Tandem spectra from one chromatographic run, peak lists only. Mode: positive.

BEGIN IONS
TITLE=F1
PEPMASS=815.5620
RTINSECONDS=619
184.0739 100
815.5616 64
813.6243 8
185.0767 7
813.5491 6
509.2660 3
814.0413 3
320.3315 3
233.1749 2
531.4006 2
END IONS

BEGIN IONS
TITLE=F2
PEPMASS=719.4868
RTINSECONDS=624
719.4938 100
575.5040 25
577.5165 18
603.5300 18
184.0749 17
576.5048 16
599.5009 15
621.4835 12
622.4887 12
282.2805 9
END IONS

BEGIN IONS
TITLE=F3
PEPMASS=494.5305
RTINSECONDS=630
494.5309 100
242.2478 6
270.2799 5
187.0376 4
492.5363 3
453.3388 3
243.2601 2
END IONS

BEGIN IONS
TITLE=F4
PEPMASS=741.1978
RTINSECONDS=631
299.0625 100
359.0271 52
184.0745 45
282.2810 35
167.0562 31
739.4905 30
601.5239 28
415.0355 27
355.0679 23
300.0614 23
END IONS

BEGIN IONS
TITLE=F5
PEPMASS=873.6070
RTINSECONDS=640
873.6046 100
575.5054 20
871.5976 6
871.7287 5
872.0945 5
184.0720 4
601.5201 4
576.5001 3
447.2876 3
117.0919 3
END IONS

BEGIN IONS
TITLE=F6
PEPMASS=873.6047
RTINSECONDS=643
873.6058 100
575.5048 37
576.5071 9
117.0911 7
577.5211 6
615.5053 5
447.3016 4
871.7625 4
871.7089 4
871.5800 4
END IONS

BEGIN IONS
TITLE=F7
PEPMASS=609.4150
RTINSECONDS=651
609.4141 100
264.2671 40
282.2790 9
447.3011 7
606.5540 6
END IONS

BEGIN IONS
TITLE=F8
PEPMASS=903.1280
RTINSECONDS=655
903.1270 100
601.5212 14
901.6114 12
305.9810 11
901.1136 8
900.6134 5
175.1281 5
602.5287 5
186.1247 4
603.5291 4
END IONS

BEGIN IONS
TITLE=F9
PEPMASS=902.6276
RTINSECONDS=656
902.6254 100
305.9807 15
601.5209 13
901.1089 9
900.6158 7
326.0648 6
117.0923 5
603.5352 4
899.6207 3
186.1246 3
END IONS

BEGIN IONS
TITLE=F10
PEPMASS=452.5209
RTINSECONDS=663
452.5193 100
187.0357 26
END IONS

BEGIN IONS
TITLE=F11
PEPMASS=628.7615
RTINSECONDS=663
628.7579 100
447.2933 5
625.4292 5
389.2596 5
END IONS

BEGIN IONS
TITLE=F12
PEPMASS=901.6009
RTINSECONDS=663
901.6003 100
601.5240 12
305.9804 9
899.6103 6
602.5314 5
899.7786 4
533.3313 4
603.5333 4
591.3677 4
899.1219 3
END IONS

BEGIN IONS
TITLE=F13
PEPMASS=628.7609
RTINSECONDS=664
628.7595 100
447.2903 3
END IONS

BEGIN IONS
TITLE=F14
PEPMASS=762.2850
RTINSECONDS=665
760.5115 100
409.2643 34
467.3103 23
117.0925 23
438.2856 23
496.3307 22
525.3467 21
493.3285 18
435.2857 18
493.6625 18
END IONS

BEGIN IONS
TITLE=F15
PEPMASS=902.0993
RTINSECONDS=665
902.0979 100
899.5953 15
900.1223 14
601.5245 14
305.9794 11
475.2848 8
862.8259 7
900.5516 7
863.0939 7
899.1223 6
END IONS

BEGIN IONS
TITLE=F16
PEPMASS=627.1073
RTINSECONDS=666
624.0304 100
300.2914 25
282.2797 25
447.2874 24
313.1961 24
175.1342 22
342.2179 21
313.2749 21
END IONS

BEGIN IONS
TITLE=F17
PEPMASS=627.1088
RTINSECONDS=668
624.0359 100
625.3922 35
621.4205 32
438.2922 31
117.0905 28
300.2873 27
505.3422 26
563.3801 24
625.0308 23
389.2426 21
END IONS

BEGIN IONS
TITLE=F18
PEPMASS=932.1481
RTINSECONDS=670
932.1483 100
930.6238 59
929.6575 6
679.4651 3
849.5828 3
930.1313 3
186.1252 3
929.1418 3
621.4302 3
175.1320 3
END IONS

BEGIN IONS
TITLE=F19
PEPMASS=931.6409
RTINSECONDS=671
931.6364 100
929.7134 4
927.7662 4
87.0453 4
475.2842 4
928.1497 3
175.1343 3
765.4980 3
117.0926 3
533.3242 3
END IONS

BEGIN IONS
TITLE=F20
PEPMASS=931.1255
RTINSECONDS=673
931.1238 100
928.6372 10
927.7256 5
929.1387 5
200.1202 5
475.2881 5
765.5001 4
928.7394 4
533.3297 4
87.0442 4
END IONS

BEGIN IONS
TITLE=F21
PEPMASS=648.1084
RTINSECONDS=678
648.1082 100
645.5485 12
646.5544 8
351.2259 3
389.2549 3
646.5146 3
280.2612 3
233.1799 3
409.2804 3
186.1239 3
END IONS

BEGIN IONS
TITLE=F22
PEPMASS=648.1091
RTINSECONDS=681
648.1091 100
645.5474 11
646.5511 8
447.2933 3
409.2796 3
496.3324 3
313.2029 2
632.4179 2
117.0913 2
621.4198 2
END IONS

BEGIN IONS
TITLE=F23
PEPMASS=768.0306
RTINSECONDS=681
768.0307 100
627.5367 19
628.5358 9
438.2903 9
554.3710 7
641.4351 6
554.8738 6
341.3074 6
409.2664 6
525.8563 5
END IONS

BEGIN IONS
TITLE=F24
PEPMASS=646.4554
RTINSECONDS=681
438.2877 100
447.2929 66
157.1266 65
467.3125 59
644.4625 57
117.0895 52
389.2510 50
632.4234 46
554.8748 44
END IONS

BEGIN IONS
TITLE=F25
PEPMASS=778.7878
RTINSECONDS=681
184.0742 100
778.7848 54
775.5313 12
496.3311 9
525.3519 8
467.3125 7
767.7843 7
583.3856 6
645.5431 5
605.4097 5
END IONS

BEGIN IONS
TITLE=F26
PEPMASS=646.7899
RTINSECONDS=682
447.2919 100
389.2487 89
621.4264 76
467.3125 73
175.1326 70
644.4512 68
438.2907 66
533.3345 62
341.3074 57
612.4027 57
END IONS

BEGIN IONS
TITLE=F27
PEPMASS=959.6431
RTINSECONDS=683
959.6418 100
957.6577 8
87.0457 6
707.4540 4
823.5486 4
765.5071 4
649.4113 4
957.1832 4
621.4242 3
591.3767 3
END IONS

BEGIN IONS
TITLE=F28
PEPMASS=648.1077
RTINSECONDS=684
648.1074 100
645.5483 8
646.5433 5
438.2913 4
632.0848 3
447.2919 3
646.4241 3
646.4677 2
409.2619 2
568.8659 2
END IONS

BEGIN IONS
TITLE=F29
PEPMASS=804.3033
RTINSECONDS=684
804.3036 100
184.0733 34
767.7872 21
146.9820 18
621.4871 17
745.4795 13
768.0289 11
496.8290 11
117.0913 10
641.9210 8
END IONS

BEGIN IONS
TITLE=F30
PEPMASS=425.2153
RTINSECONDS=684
200.2006 100
425.2197 42
256.2626 40
END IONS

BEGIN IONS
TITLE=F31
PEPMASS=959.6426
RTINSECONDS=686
959.6414 100
957.6655 6
707.4511 4
765.4932 4
417.2514 4
200.1245 3
881.5741 3
956.7559 3
87.0434 3
957.1450 3
END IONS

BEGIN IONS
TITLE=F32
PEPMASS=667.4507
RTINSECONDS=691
667.4545 100
665.6514 5
447.3018 4
313.1952 4
665.4684 3
END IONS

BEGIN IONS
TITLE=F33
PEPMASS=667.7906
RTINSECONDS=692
667.7902 100
665.4697 5
445.2789 4
467.3083 4
664.6330 4
651.4283 4
496.3325 3
409.2723 3
END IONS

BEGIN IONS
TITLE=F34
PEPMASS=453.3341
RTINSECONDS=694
187.0357 100
END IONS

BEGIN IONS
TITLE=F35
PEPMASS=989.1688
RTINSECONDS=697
989.1643 100
987.1759 8
986.6608 7
117.0924 4
795.5370 4
475.2841 4
765.5063 4
823.5453 4
447.2889 4
200.1238 3
END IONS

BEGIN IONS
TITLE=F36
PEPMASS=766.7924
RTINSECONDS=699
583.3959 100
627.5391 66
438.2888 63
525.3502 63
467.3092 62
409.2687 61
612.4149 60
641.4377 60
612.9111 59
496.3337 59
END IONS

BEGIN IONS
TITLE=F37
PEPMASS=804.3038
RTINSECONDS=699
804.3076 100
767.7838 11
184.0755 11
768.0273 10
621.4871 10
745.4816 8
496.3295 7
767.5129 7
117.0926 6
583.3959 6
END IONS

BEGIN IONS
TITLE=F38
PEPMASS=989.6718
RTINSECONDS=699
989.6807 100
591.3847 6
157.1219 4
986.6725 4
987.6801 4
99.0842 4
933.7021 3
649.4144 3
475.2984 3
END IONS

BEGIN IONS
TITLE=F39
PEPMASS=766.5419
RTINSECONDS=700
496.3304 100
583.3992 90
670.4554 88
554.3766 88
525.3516 87
435.2883 79
641.9363 77
415.9398 73
409.2668 72
612.4175 70
END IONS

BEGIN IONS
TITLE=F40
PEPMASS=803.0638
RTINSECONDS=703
800.5393 100
621.4878 96
767.7742 76
768.2870 73
670.6222 66
554.3662 58
745.4736 55
467.3081 51
175.1355 49
768.0328 47
END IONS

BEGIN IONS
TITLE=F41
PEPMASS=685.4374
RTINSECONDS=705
685.4380 100
END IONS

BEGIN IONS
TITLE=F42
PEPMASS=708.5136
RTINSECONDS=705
551.3293 100
607.3932 97
663.4558 82
495.2673 64
608.3954 43
664.4601 42
552.3315 35
496.2696 21
665.4643 11
439.2027 11
END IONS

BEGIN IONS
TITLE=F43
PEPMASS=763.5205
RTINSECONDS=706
101.0717 100
612.4131 11
415.9388 9
496.3318 8
438.2885 8
583.3954 8
409.2668 8
525.3517 8
760.5286 8
554.3738 7
END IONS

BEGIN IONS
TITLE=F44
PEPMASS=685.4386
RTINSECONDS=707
685.4379 100
END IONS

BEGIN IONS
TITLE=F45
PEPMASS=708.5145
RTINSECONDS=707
551.3301 100
607.3929 97
663.4562 77
495.2682 74
608.3954 43
664.4608 42
552.3359 33
496.2708 25
439.2039 13
609.3995 9
END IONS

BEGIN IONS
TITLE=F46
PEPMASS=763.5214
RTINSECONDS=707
101.0716 100
525.3525 6
102.0741 6
186.1262 5
438.2884 5
415.9397 5
496.3313 5
583.3967 5
670.4506 5
454.9728 5
END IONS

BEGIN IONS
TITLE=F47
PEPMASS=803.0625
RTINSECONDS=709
767.7815 100
621.4816 92
745.4899 90
467.3103 82
612.4134 81
146.9839 75
641.4337 70
801.5442 63
438.2839 60
138.1006 59
END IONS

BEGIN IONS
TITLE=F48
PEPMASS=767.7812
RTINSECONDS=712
767.7789 100
467.3103 6
554.3732 5
496.3331 5
583.3959 5
641.4414 5
473.9832 5
765.1838 5
525.3508 5
415.9463 4
END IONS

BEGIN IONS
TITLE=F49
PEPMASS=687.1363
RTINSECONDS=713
687.1373 100
685.4384 89
447.2892 3
380.2472 3
679.4624 3
467.3111 3
496.3294 2
525.3520 2
117.0921 2
389.2501 2
END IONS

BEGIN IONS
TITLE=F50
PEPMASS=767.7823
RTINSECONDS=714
767.7789 100
670.4561 6
612.4164 6
496.3347 5
438.2898 5
525.3539 5
699.4772 4
409.2664 4
583.3975 4
435.2868 4
END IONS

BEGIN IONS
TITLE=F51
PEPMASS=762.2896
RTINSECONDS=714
759.5294 100
760.0267 90
554.3741 83
525.3495 80
380.2439 80
583.3948 71
409.2719 66
532.0214 58
473.9816 58
760.5296 57
END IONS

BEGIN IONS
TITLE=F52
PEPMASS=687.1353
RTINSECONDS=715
687.1382 100
685.4389 65
467.3146 4
438.2894 4
438.7912 3
685.3552 3
389.2553 3
380.2448 3
679.4645 3
409.2761 3
END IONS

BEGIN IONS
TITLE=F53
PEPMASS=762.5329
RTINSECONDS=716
473.9809 100
496.3302 91
409.2659 87
554.3713 83
612.4196 83
525.3560 82
380.2502 75
760.0276 70
641.4359 70
467.3079 69
END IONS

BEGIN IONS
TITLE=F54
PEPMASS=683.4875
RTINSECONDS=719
615.4970 100
616.4998 37
617.5084 8
681.8027 7
467.3177 6
438.2830 5
681.5632 5
608.3915 4
495.2669 3
680.4802 3
END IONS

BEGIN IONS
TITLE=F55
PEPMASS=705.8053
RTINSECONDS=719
705.8069 100
641.5121 32
663.4552 15
607.3972 14
642.5106 12
703.4717 10
551.3326 9
495.2623 8
475.2866 6
664.4602 6
END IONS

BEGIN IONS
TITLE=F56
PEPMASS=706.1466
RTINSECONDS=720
706.1427 100
641.5157 62
642.5125 28
495.2742 10
551.3287 10
607.3860 9
704.4722 8
663.4548 7
703.8838 6
452.2805 6
END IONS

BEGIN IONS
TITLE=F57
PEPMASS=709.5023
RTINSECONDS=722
706.1439 100
706.4805 82
705.8065 58
641.5142 52
706.8148 39
707.1489 20
642.5211 16
707.4761 13
551.3313 13
607.3849 10
END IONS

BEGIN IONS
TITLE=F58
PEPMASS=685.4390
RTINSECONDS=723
685.4380 100
615.4965 51
616.5016 23
683.4507 7
617.4946 6
END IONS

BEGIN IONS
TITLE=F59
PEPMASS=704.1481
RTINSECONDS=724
663.4542 100
690.1215 95
475.2878 90
607.3935 82
641.4869 72
452.2876 71
495.2608 59
184.0748 57
533.3290 57
END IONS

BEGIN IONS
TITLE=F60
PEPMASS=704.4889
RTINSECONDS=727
641.5070 100
663.4670 23
438.2874 23
607.3904 22
467.3056 22
495.2650 22
690.1429 22
175.1341 19
452.2919 19
447.2957 19
END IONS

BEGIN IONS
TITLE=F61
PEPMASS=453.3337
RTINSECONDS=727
187.0364 100
453.3378 41
200.2021 25
END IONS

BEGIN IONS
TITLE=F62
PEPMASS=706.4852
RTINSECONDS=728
706.4846 100
641.5109 12
642.5178 5
690.1353 4
438.2945 4
663.4589 3
607.3948 3
409.2749 3
703.6739 3
495.2739 3
END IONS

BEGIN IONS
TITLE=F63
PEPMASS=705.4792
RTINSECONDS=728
641.5104 100
495.2689 36
663.4556 36
438.2911 35
607.3816 34
551.3285 32
496.3263 27
409.2671 27
447.2972 23
467.3111 21
END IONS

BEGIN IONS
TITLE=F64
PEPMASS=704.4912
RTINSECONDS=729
641.5136 100
184.0779 85
467.3074 69
467.8035 64
475.2964 61
701.1477 61
701.5689 59
690.4594 54
389.2590 52
663.4598 51
END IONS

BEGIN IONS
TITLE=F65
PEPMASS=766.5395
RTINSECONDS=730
766.5308 100
641.4314 65
554.3680 58
670.4590 58
612.9157 51
525.3497 50
438.2932 49
467.3074 47
496.3300 46
612.4160 44
END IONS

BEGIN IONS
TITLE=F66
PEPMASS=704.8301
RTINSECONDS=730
496.3395 100
186.1281 90
607.3993 85
679.4645 72
525.3539 71
467.3104 69
380.2531 60
495.2774 54
157.1234 53
663.4634 53
END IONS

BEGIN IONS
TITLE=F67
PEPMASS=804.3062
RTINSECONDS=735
804.3026 100
767.7743 8
621.4897 8
184.0736 7
767.5350 6
768.0178 5
768.2913 4
802.5511 4
511.3362 4
402.2663 4
END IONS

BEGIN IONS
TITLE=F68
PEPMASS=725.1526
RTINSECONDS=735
725.1497 100
685.4367 44
686.4396 17
723.4900 9
603.5308 8
722.4714 7
706.1509 6
706.4880 6
687.4430 5
423.7677 5
END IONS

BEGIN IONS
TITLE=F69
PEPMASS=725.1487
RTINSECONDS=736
725.1539 100
685.4387 30
686.4391 16
723.4922 8
709.8148 7
706.8229 6
721.4910 6
624.5151 6
601.5213 5
709.4933 5
END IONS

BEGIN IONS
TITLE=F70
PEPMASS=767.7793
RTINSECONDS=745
767.7802 100
438.2859 5
496.3340 4
583.3885 4
670.4580 4
612.4185 4
512.6724 4
641.4392 4
380.2439 4
554.3698 4
END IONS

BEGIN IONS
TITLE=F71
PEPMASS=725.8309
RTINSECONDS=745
725.8329 100
685.4412 32
686.4404 12
723.5032 10
724.2813 10
724.0814 7
706.1583 6
687.4486 4
722.5007 4
END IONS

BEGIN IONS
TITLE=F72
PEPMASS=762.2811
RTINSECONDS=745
641.4402 100
467.3074 95
493.3294 82
473.9843 76
415.9372 74
612.4150 72
513.0107 68
641.9346 65
474.3161 65
670.4606 64
END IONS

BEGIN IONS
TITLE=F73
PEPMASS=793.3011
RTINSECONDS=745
793.2993 100
415.9367 8
380.2473 7
469.3119 7
692.9653 7
634.4258 6
791.7589 5
389.2469 5
449.9605 5
438.7939 5
END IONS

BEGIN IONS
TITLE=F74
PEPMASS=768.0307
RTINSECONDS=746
768.0278 100
554.3749 7
409.2635 7
525.3507 6
583.8931 6
435.2886 4
612.4172 4
496.3296 4
473.9800 4
699.4752 4
END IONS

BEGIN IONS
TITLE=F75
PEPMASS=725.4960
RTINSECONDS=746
725.4948 100
685.4370 33
723.4963 6
687.4497 6
722.4942 6
624.5057 6
686.4229 5
603.5327 5
625.5158 4
438.2839 4
END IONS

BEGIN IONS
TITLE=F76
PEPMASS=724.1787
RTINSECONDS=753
685.4326 100
601.5272 52
686.4443 47
721.4781 40
438.2886 36
621.4271 31
389.2550 30
722.4750 28
583.3927 27
720.4880 27
END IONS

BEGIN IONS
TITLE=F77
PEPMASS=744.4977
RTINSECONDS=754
744.4999 100
725.4974 15
725.8234 11
481.3100 9
741.6945 6
726.1853 6
741.4918 5
728.8149 5
740.8267 5
742.8209 5
END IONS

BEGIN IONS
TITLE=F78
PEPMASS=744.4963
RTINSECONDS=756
744.4954 100
741.8936 8
423.2754 5
725.5042 5
726.1617 4
741.5266 4
742.4984 4
99.0809 4
741.6961 4
END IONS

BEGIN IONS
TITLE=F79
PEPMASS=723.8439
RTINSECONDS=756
685.4370 100
721.4799 55
686.4415 44
623.4977 41
720.4908 39
624.5158 34
438.2852 29
601.5223 28
409.2677 21
467.8089 20
END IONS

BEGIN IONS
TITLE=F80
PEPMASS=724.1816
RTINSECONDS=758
686.4449 100
685.4483 90
438.2880 64
721.4931 38
601.5291 30
467.3110 28
554.3755 27
602.5189 27
720.4879 26
722.4895 26
END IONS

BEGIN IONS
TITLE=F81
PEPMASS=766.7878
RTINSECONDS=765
763.5197 100
764.1801 93
641.4357 69
763.8483 67
583.3948 57
415.9378 57
764.5138 55
416.2755 55
612.4146 52
612.9236 47
END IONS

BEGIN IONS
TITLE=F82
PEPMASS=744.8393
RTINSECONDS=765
744.8424 100
741.6991 6
END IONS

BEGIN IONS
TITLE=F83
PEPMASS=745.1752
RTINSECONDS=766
745.1784 100
743.4557 7
742.8351 5
463.2208 5
554.3815 5
END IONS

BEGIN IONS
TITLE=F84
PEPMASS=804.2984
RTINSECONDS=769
804.3041 100
802.5576 14
744.8394 7
496.3368 6
767.7841 6
527.3527 5
184.0727 5
768.0285 5
612.4088 5
800.5561 4
END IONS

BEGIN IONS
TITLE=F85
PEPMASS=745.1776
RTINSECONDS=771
745.1776 100
467.3102 4
438.2898 4
743.4633 4
743.1716 3
742.8188 3
409.2623 3
742.1082 3
554.3671 3
END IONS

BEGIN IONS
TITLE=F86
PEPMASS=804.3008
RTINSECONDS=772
804.3021 100
184.0739 7
767.5242 7
793.5482 7
802.5748 6
685.4591 6
801.5142 5
621.4728 5
503.3333 5
802.5321 4
END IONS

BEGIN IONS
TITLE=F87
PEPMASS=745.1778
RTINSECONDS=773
745.1794 100
447.2903 3
438.2894 3
117.0924 3
467.2975 3
525.3536 3
554.8758 3
743.4905 3
743.1779 2
554.3642 2
END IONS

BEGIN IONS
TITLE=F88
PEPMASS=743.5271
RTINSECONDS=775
467.3104 100
389.2507 90
739.8230 66
741.4977 65
554.3716 52
496.8249 50
342.2263 49
496.3256 49
438.7863 48
END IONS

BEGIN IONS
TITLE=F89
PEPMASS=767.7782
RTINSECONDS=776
767.7769 100
764.5159 19
764.1798 16
612.4103 8
496.3337 7
447.2943 6
641.9315 5
525.3496 5
764.8652 5
670.4581 5
END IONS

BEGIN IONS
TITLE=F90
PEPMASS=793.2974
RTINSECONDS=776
793.2965 100
605.4054 6
493.3273 5
612.4183 5
467.3013 5
554.3773 5
721.9902 5
438.2869 5
641.9376 4
489.3138 4
END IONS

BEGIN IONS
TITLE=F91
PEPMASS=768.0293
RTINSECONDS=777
768.0289 100
764.5168 11
764.8483 8
438.2873 8
496.8280 6
496.3279 6
764.1906 5
409.2677 5
554.3754 5
745.1790 5
END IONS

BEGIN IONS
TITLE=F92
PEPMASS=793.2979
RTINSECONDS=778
793.2958 100
489.3218 8
745.1854 5
473.9784 5
547.3628 5
790.5294 5
789.5302 4
641.4246 4
358.2267 4
779.5287 4
END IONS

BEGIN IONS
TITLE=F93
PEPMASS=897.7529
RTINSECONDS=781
897.7544 100
895.7283 9
321.2406 9
615.5026 4
641.5183 4
601.5153 3
603.5359 3
895.9220 3
578.5209 3
577.5149 2
END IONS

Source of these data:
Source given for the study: food metagenome
Mass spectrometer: maXis
Material: food
Extract: ethanol-water
Method: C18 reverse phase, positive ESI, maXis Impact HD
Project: GFOP - Food - Plate1-26;28
Keywords: Food, Global FoodOmics, GFOP, Beverage
